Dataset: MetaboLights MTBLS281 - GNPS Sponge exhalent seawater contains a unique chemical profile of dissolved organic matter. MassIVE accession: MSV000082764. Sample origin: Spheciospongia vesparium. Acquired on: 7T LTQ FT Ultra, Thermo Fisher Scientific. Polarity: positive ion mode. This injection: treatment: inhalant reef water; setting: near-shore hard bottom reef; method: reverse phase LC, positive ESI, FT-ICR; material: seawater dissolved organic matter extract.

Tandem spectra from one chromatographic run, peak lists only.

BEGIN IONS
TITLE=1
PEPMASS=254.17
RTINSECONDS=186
102.0256 23
138.0946 24
140.1487 22
148.0110 25
154.0634 22
156.1506 22
165.1062 20
180.0737 49
182.1382 30
190.1431 48
191.2461 22
192.1055 54
193.0659 28
194.1123 169
194.9715 30
196.1867 23
208.1168 166
209.0455 73
210.1230 110
218.1912 41
218.9840 31
223.0768 39
226.1959 77
235.1311 53
236.0818 999
237.0870 155
END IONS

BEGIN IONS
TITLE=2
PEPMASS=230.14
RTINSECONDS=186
85.0672 22
86.9659 27
103.9085 128
130.0521 28
142.0923 26
152.1093 28
155.8713 23
170.0514 112
184.1228 54
185.1755 42
186.2165 28
186.9992 23
188.0444 30
194.0445 70
197.9417 28
202.1371 45
212.0418 999
212.9590 97
221.0938 27
END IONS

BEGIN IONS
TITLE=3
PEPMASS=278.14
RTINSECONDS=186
95.9301 30
174.2155 38
188.1016 38
189.9921 37
204.0564 44
205.9951 22
214.1595 26
216.0895 44
217.2621 20
218.1497 66
219.0826 26
220.0647 23
232.0767 158
233.1311 33
234.1672 109
236.2071 33
242.1564 59
246.1607 26
250.0881 87
260.0874 999
261.0819 100
END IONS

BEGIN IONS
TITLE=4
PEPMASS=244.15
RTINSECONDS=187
84.0475 28
98.0683 55
124.1073 41
126.0900 28
152.0232 29
156.1046 30
165.1628 25
165.9175 39
168.0893 77
179.0505 28
180.1002 24
182.0797 82
183.1500 54
184.0361 118
190.1268 29
197.0871 92
198.0677 143
198.9448 87
200.1578 50
202.0421 88
208.0805 133
209.1718 23
212.0346 22
213.0700 32
216.0002 37
226.0470 999
227.0222 107
234.8643 31
END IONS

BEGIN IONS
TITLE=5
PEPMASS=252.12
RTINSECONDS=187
136.0876 25
138.0647 63
150.0368 31
162.0695 23
164.1732 27
165.9952 43
178.0565 38
179.9012 27
188.0438 59
189.9598 62
190.9897 38
192.1389 88
193.0056 46
194.1258 73
205.1454 35
206.0639 148
207.0930 47
208.0983 152
210.1723 24
216.0319 39
220.0374 42
220.9876 25
222.1338 22
223.1280 44
224.0730 64
233.0733 125
234.0811 999
235.0719 104
END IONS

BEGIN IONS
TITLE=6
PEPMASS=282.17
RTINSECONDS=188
140.0596 22
150.0653 22
151.9995 40
189.9908 27
194.0027 34
196.0268 29
208.1791 28
210.0171 23
218.0957 47
220.0946 71
221.0144 22
222.0769 123
223.1428 56
224.2202 41
236.0510 188
237.1472 43
238.0717 155
240.1030 26
246.0210 111
247.1613 23
250.1068 21
254.0896 91
263.0205 28
264.1039 999
265.0565 157
END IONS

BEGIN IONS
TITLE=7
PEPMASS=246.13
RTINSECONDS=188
95.9825 27
123.8558 73
141.9711 48
145.9866 45
156.1001 58
160.0868 191
164.8733 26
168.0687 26
172.1333 40
176.1139 31
179.9650 32
182.0771 47
183.9082 61
186.0504 167
188.0711 62
200.0302 141
201.1049 66
202.1103 185
203.1338 48
204.0822 83
210.1309 57
214.0594 60
215.1745 43
218.0626 82
228.0536 999
229.1610 230
232.2191 26
237.1620 67
END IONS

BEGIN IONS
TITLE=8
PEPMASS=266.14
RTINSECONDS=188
151.9727 39
162.1135 36
166.0633 113
176.1666 27
178.2177 20
180.1397 37
182.0468 54
188.1937 25
192.0187 29
194.0811 110
202.1233 53
204.0157 90
205.1099 23
206.1084 90
207.1072 29
208.1600 22
220.0688 165
221.1193 34
222.0930 111
224.0678 33
230.0849 62
236.1157 21
238.0374 92
248.0426 999
248.9693 136
END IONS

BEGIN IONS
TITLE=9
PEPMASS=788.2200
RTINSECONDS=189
269.0455 70
312.2610 84
459.1534 125
463.4624 133
493.0553 75
497.9193 105
531.2518 129
539.0527 58
543.7195 90
567.3015 63
584.3910 98
584.9898 65
624.3137 59
626.4422 141
653.9241 74
660.1796 58
677.7555 88
700.0943 153
716.0572 174
726.0662 71
735.1313 79
744.1195 230
752.0121 94
752.9137 78
756.3637 71
769.2698 138
770.1356 999
771.1223 219
END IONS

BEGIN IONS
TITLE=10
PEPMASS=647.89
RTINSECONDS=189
251.1937 59
418.2654 58
503.3426 40
514.3397 40
550.4495 45
559.1887 87
565.2092 48
566.9609 72
568.4501 59
574.0614 49
575.0205 47
585.2249 79
586.0024 79
587.3138 56
588.2629 51
593.1281 38
601.9963 72
603.3132 136
604.0336 86
604.7883 43
611.2939 143
612.0227 114
612.7140 47
616.1530 43
629.1345 999
630.1309 683
638.1735 44
639.4868 39
END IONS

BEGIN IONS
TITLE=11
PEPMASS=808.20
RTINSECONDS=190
302.8168 63
305.1577 154
310.9608 105
325.3067 75
340.2527 103
367.3281 100
379.0930 121
396.3207 75
405.1523 67
502.9019 70
511.1968 136
606.8962 97
632.2438 101
636.1165 79
638.3650 71
646.1523 98
651.6195 165
654.2407 129
718.1707 67
736.0889 98
742.2354 102
746.2726 243
753.5973 84
763.9740 766
772.0134 392
773.1799 89
789.1627 258
790.2330 999
END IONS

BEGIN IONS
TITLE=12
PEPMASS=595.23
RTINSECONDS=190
191.0587 33
193.1606 39
258.0807 30
333.8754 40
407.3241 38
441.3374 36
452.3867 33
456.1361 27
463.1897 31
478.2301 27
496.9946 37
517.2532 33
519.2227 43
533.2139 74
534.2168 63
535.1895 28
549.0617 136
550.3592 67
551.1427 207
553.0315 58
558.9050 201
559.8857 32
563.4250 34
576.1373 60
577.0402 999
577.6514 86
578.2216 228
585.6329 73
END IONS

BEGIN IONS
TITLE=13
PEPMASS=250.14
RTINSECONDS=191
164.0785 23
168.9648 122
176.0626 27
188.0105 29
189.0465 26
189.9465 43
191.1216 37
201.0267 142
204.0076 106
205.0431 35
206.0719 112
206.9869 28
214.0308 22
222.1096 43
230.0457 23
231.1405 32
232.0844 999
233.0027 78
END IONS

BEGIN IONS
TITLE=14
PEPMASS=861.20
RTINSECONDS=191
424.7031 205
445.2246 286
455.9322 235
463.0392 318
474.8124 203
536.7924 387
570.1587 214
605.5117 395
640.8744 240
667.2721 247
707.3521 254
728.2345 350
749.3801 277
752.9124 246
780.0338 421
781.6226 667
801.2537 235
814.2346 271
816.4710 384
817.1520 276
820.8235 414
824.8500 382
826.4620 352
840.2536 237
842.2998 440
842.9746 999
843.5939 484
844.2670 301
END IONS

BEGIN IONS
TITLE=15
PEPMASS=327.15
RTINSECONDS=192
195.0962 88
247.1464 24
253.1447 30
263.0839 39
265.1726 97
267.0738 42
280.9665 141
282.2030 35
283.0631 91
285.1226 28
291.0838 112
299.2174 30
308.3057 25
309.0337 999
310.0682 158
END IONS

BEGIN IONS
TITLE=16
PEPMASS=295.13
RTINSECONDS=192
121.9311 58
123.0887 38
137.0036 27
205.0021 22
220.1254 23
223.0381 21
230.0685 21
231.0562 23
232.1756 40
233.0224 67
234.0705 35
235.0706 54
236.0589 33
248.0856 31
249.1248 107
250.1306 84
251.1329 149
259.0640 69
267.1785 39
276.1102 164
277.0728 999
278.0738 114
END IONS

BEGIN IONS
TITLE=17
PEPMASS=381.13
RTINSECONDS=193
301.1078 30
317.0307 40
319.1472 56
320.1056 22
321.1759 26
327.0974 21
335.0903 114
336.0688 52
337.1183 128
345.0563 134
346.0516 20
351.0393 21
353.0803 27
363.0934 999
363.9831 180
END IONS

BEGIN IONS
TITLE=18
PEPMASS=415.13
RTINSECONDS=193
351.0728 50
352.1980 27
353.2169 53
355.1351 22
369.1178 122
370.2587 48
371.2099 115
379.0478 119
380.1689 58
387.1154 24
396.2305 35
397.1188 999
398.0780 185
405.9087 24
END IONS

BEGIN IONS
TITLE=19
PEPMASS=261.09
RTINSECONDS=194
159.9398 28
171.9818 678
174.1131 29
176.1035 27
188.9783 50
196.9769 24
198.0456 39
199.1752 30
200.0530 63
201.0071 59
202.0407 33
205.0046 29
214.0763 34
215.0766 326
215.9781 92
217.0169 112
218.0895 50
218.9978 294
224.0389 29
225.1195 29
228.9805 41
232.1194 43
233.1351 82
242.0803 250
243.0060 759
244.0071 999
251.9067 51
261.0879 204
END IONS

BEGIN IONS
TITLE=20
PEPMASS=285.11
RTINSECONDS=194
169.9837 55
180.1259 29
181.1121 25
182.0217 35
196.0846 28
197.0117 26
208.0564 31
212.1975 28
221.2229 44
222.1310 30
223.0678 88
224.1092 308
225.1326 142
226.0321 68
231.1007 27
239.0659 207
240.1458 89
241.0457 98
242.1771 30
243.0365 29
248.0999 52
249.1102 99
250.0170 33
253.0485 53
257.1342 74
266.1571 348
267.0717 999
268.0240 231
END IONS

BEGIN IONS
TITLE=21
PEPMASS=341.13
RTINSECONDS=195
251.1039 21
277.2315 22
279.1768 70
280.1375 39
281.2017 54
287.0600 24
294.1834 22
295.1496 116
296.0699 29
297.0642 99
298.2658 29
305.1121 106
313.0828 28
322.1754 42
323.1020 999
324.0767 202
END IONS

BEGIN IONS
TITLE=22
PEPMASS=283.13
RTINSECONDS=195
180.0364 23
181.0000 31
208.0657 22
209.2039 21
211.2572 22
219.1463 21
220.1128 21
221.0958 97
221.9926 68
223.0814 98
224.1741 27
236.2372 25
237.0755 128
238.1152 53
239.0993 227
240.2262 29
241.0344 37
246.2630 23
247.0681 94
248.2359 24
251.1568 21
254.0900 23
255.0679 69
264.0897 127
265.1240 999
266.0349 154
END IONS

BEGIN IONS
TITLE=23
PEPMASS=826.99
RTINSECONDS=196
290.0275 80
301.0548 79
416.0375 112
439.2850 147
445.2087 65
458.0466 107
459.2962 142
539.0822 72
598.5237 106
600.3095 109
628.2789 89
632.4017 124
666.8885 80
676.4952 80
677.8884 116
694.4954 93
697.7218 71
719.1875 83
747.5071 82
761.6938 127
765.1621 181
772.8197 81
782.3763 172
790.1651 168
793.2164 67
808.2117 999
809.3355 757
810.0243 86
END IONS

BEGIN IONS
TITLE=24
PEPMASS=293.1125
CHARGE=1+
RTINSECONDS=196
162.9883 37
176.9575 29
188.1538 27
202.1746 35
204.1653 34
205.1425 26
206.1511 37
215.0089 30
219.0814 42
220.0839 31
229.1085 35
230.1277 31
231.1481 104
232.0668 91
233.1030 89
234.0910 53
235.0167 28
237.0364 28
246.0455 50
247.1571 204
248.0916 110
249.0804 175
256.2015 38
257.1741 104
265.0178 76
274.1262 314
275.1174 999
276.0745 199
END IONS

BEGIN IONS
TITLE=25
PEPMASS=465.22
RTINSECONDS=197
291.0060 23
341.3072 22
362.9774 24
376.0031 40
383.1726 20
385.1212 25
395.1307 54
401.0992 59
402.1127 29
403.2372 75
404.1599 37
405.1608 28
406.0483 28
419.1434 140
420.1769 72
421.1480 138
422.2623 42
429.1251 156
430.0484 62
433.2578 779
435.9020 23
437.1583 27
446.1706 184
447.1128 999
448.1344 374
449.0300 24
END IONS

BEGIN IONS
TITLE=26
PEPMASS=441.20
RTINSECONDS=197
291.3096 23
295.0934 21
351.1597 21
361.1932 23
377.0044 47
378.2188 32
379.2423 37
381.1818 60
382.3176 47
395.0892 110
396.1651 35
397.1437 121
398.3091 53
399.0904 20
404.3741 25
405.0975 156
406.0545 35
422.2470 89
423.1104 999
424.1076 215
432.2154 43
END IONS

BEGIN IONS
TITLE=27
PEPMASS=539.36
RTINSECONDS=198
431.2509 23
451.2608 23
459.2350 29
460.1053 25
475.1903 39
477.1222 62
478.4023 23
479.0856 24
485.3083 39
486.2685 21
493.0930 47
494.1125 27
495.1796 187
496.1388 52
503.0034 93
503.7802 44
504.3123 32
511.1287 23
520.5922 36
521.1013 999
522.0471 305
523.0563 28
530.5217 29
END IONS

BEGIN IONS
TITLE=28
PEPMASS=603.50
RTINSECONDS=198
298.2066 36
340.0221 35
362.2140 35
397.1505 35
438.2470 41
485.6753 40
497.2444 55
504.9712 71
511.1978 49
513.0573 45
539.9509 49
541.1857 131
542.0788 66
542.8522 43
549.0538 41
549.9153 61
553.9483 47
557.0031 56
559.0218 160
560.1877 99
561.0519 34
565.2940 35
567.0386 318
568.1765 199
571.9114 67
585.0822 999
585.9897 669
593.4329 39
END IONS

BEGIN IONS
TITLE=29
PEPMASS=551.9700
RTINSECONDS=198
379.3130 23
404.9871 39
419.3060 23
448.1711 34
451.0751 25
463.2097 24
471.1715 24
471.9064 34
473.0909 42
480.1649 21
488.0338 45
489.2288 51
490.2313 59
491.0449 34
497.1537 22
498.0411 25
499.0489 34
505.1242 53
506.2085 40
507.2397 153
508.1514 93
515.0997 81
516.1140 164
517.1378 42
523.1473 28
533.0915 623
534.1267 999
535.1572 116
END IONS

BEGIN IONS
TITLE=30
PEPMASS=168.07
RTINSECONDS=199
83.9183 24
94.9818 20
97.9202 45
108.0175 46
108.9580 24
109.9143 32
111.9456 51
119.9209 35
121.9652 75
122.9281 39
124.0201 59
125.9432 999
126.9520 38
135.9119 53
137.9371 41
138.9546 21
140.0050 121
149.9711 693
150.8701 80
END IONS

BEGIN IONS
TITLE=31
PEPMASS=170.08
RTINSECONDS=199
81.9814 31
85.9802 20
109.0836 25
109.8833 269
110.9166 75
114.0117 30
124.0261 157
124.9875 28
126.0599 78
128.0052 713
135.1097 20
137.9205 37
142.0114 166
152.0104 999
152.9834 112
161.0006 31
END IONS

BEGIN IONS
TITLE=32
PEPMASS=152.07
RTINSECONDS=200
82.9146 332
89.9742 61
93.0626 31
95.9795 104
107.0676 98
109.0517 77
109.9649 999
110.9112 285
121.0234 49
124.0080 370
125.1008 128
133.9967 770
135.1058 218
END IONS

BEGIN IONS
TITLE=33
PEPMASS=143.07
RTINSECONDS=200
54.9600 21
72.9076 24
80.9572 22
85.0116 27
85.9620 29
97.0437 202
98.8883 90
100.0634 58
100.9138 93
102.0334 84
111.0077 404
115.0154 151
124.9198 999
125.9716 112
END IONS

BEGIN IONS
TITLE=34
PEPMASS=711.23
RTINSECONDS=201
286.0077 28
327.1292 28
331.1533 37
341.8977 30
343.2294 28
370.9126 33
437.3101 28
459.2535 29
535.3605 36
540.2609 32
541.2208 34
551.2556 115
579.3369 34
594.0808 78
600.2412 54
631.0589 76
639.1777 63
648.1748 55
649.2873 97
665.9708 65
667.2007 69
674.6389 53
675.2422 101
689.2597 41
692.2169 85
693.1047 999
694.0850 220
701.8341 60
END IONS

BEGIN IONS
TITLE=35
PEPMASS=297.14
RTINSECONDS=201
193.0325 47
198.0859 42
208.0342 20
223.0208 29
233.0507 57
234.1240 30
235.0346 78
236.1685 47
237.0698 63
238.1044 44
250.2309 44
250.9909 153
252.1452 35
253.0821 149
255.1156 36
260.1384 30
261.0447 123
262.1844 26
269.2307 56
278.2191 138
279.1220 999
280.0686 173
END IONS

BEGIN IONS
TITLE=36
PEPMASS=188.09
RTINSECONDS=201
83.9697 34
85.9550 21
99.9708 31
111.1021 50
112.0607 30
125.9116 125
127.9815 98
128.9970 51
132.0538 22
138.0490 23
141.9847 380
143.9568 42
146.0056 165
151.9704 58
156.0855 57
160.0384 150
169.9863 999
170.9668 118
END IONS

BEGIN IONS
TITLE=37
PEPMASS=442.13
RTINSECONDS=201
310.9948 20
354.2955 21
367.1095 20
369.2016 21
370.2350 25
379.1237 35
380.1244 39
381.1854 21
382.0860 67
388.2209 43
395.2283 37
396.0961 114
397.1683 84
398.1484 179
399.1957 39
406.0939 138
406.9477 72
410.1890 41
414.1348 28
423.2131 289
424.0525 999
425.1442 286
END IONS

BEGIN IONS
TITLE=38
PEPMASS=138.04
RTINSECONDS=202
68.9399 43
69.9637 24
81.9981 79
91.9720 25
94.9591 40
95.9163 999
96.9698 98
109.9271 436
111.0704 147
119.8986 289
120.9981 73
128.9504 25
END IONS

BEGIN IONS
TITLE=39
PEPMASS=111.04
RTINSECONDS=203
54.9217 102
57.0125 97
68.9497 176
69.9639 162
82.9977 999
83.9523 883
89.9361 862
93.0538 286
94.0008 193
END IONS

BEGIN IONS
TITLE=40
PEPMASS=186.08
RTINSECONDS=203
84.0142 21
98.0480 70
112.0099 58
113.9549 24
124.0965 39
125.1260 25
125.9842 204
127.0437 68
137.9720 67
140.0249 135
140.9440 34
141.9791 79
143.9534 208
150.0046 43
154.0230 48
155.0005 60
156.9924 25
158.1158 42
167.9857 999
169.0502 90
END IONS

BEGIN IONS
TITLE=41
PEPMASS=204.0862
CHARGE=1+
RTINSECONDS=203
125.9983 335
128.1712 35
129.0411 30
138.1001 99
139.9986 37
143.9632 82
145.0228 52
153.9682 187
157.9655 427
159.9975 70
161.1756 44
162.0268 172
162.9993 25
167.9652 238
172.0296 47
175.9838 211
186.0188 999
189.1198 24
END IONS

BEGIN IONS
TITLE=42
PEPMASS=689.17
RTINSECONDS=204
270.8705 105
294.2077 56
418.6978 62
455.7756 53
483.4020 145
485.1239 95
486.4057 57
512.7073 70
608.9723 84
617.9944 55
626.2303 93
627.0488 67
627.5615 50
635.2128 71
640.0073 60
644.0853 259
644.9038 65
645.4156 196
646.3205 49
651.0157 119
652.1667 103
653.2418 127
653.8802 120
654.4547 64
666.7603 163
670.2636 315
671.2136 999
672.2821 75
END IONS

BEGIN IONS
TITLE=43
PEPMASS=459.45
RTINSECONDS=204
343.1165 26
360.2778 21
362.2872 35
369.1825 33
372.2844 30
379.2387 55
386.2649 28
395.0702 56
397.2354 37
398.1991 69
398.7868 22
399.3161 24
400.1611 34
405.1001 23
406.1451 24
413.0318 58
414.0714 53
415.0596 139
416.2427 74
417.9957 26
423.0056 173
424.0781 106
428.0606 20
431.1938 24
441.0705 999
442.1345 470
443.2910 66
END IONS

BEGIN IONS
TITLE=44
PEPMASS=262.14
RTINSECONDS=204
160.0269 45
162.1242 36
172.1432 30
174.1558 51
178.1106 31
184.1485 28
189.0822 45
190.1846 91
192.0490 134
198.0845 96
199.9940 87
200.9360 40
202.0988 117
203.0021 197
204.0557 52
216.1000 231
217.0901 146
218.0613 202
219.1302 71
220.0497 125
226.1790 87
230.1109 39
234.0531 107
243.1199 27
244.0864 999
245.0464 283
246.0251 26
247.2762 24
END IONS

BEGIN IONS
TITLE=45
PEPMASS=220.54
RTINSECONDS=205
136.0465 41
138.8574 44
147.0113 62
149.1109 43
159.9797 73
160.9430 36
162.0717 83
163.0786 45
164.0982 54
164.9553 45
169.9883 39
174.0345 136
175.1189 178
176.0847 201
177.0015 129
178.1091 277
179.1211 153
184.0655 36
188.1727 36
189.1122 42
190.0984 35
192.1057 210
193.0181 175
202.0402 659
203.0439 999
204.0622 117
205.1544 45
211.2057 51
END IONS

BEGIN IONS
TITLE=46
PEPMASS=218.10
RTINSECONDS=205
100.0351 46
125.9290 151
130.0632 44
137.9724 100
144.0401 46
146.1446 59
147.0646 28
156.0404 45
158.0815 127
162.0021 47
167.9473 594
170.0619 50
171.0425 27
171.9637 156
173.0728 49
174.0144 99
176.0453 327
176.8083 50
182.0660 35
185.9983 382
189.0599 33
190.0323 216
199.0366 67
200.0159 999
200.9813 147
203.1813 109
203.9326 28
209.2681 72
END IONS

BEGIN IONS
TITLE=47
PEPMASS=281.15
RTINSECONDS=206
121.9627 83
123.0269 76
165.0030 122
193.0586 21
207.1291 28
217.0818 21
219.1346 33
220.0837 29
221.0157 49
222.1448 20
234.1284 21
235.0916 94
236.0291 48
237.0842 87
245.1011 202
253.0524 31
262.1156 106
263.1119 999
264.0943 179
END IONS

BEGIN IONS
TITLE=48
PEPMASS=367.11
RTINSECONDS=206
278.1858 22
279.1786 29
293.1388 32
304.1305 32
305.0663 82
306.1203 55
307.0225 49
308.1947 26
320.0582 37
321.0587 141
322.0308 79
323.1531 109
324.0925 23
330.2165 20
331.0382 87
332.2471 21
335.1837 24
337.1325 69
338.0072 23
339.1056 26
348.0753 281
349.0823 999
350.1574 232
END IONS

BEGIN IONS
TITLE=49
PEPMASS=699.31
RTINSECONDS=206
276.0989 49
285.1230 50
411.1090 69
411.9969 67
451.0610 38
467.1903 47
484.4318 46
495.2240 37
542.6591 74
545.5836 47
550.3064 54
558.2499 53
605.2794 50
619.0696 119
626.7091 96
635.2471 40
636.3033 92
637.3480 90
638.0624 38
653.0350 106
655.2166 291
663.1335 349
668.3415 102
670.8163 111
680.4078 50
680.9915 999
682.1330 133
690.2186 102
END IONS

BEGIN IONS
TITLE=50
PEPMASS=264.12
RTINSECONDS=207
176.0888 23
177.9742 58
180.0198 20
189.9231 33
192.0111 22
200.0482 53
202.1700 47
203.0592 49
204.0296 71
205.1335 42
206.0128 66
218.0248 224
219.1071 34
220.0887 177
222.0408 38
228.0404 61
232.1402 26
236.0785 120
246.0958 999
247.0751 95
END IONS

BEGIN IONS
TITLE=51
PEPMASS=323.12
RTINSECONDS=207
259.1436 42
261.0695 89
262.0247 40
263.1402 45
277.1555 114
278.0929 47
279.1137 134
280.1397 20
287.1241 81
290.9591 30
295.1373 36
304.1086 31
305.0710 999
306.1368 156
314.1150 30
END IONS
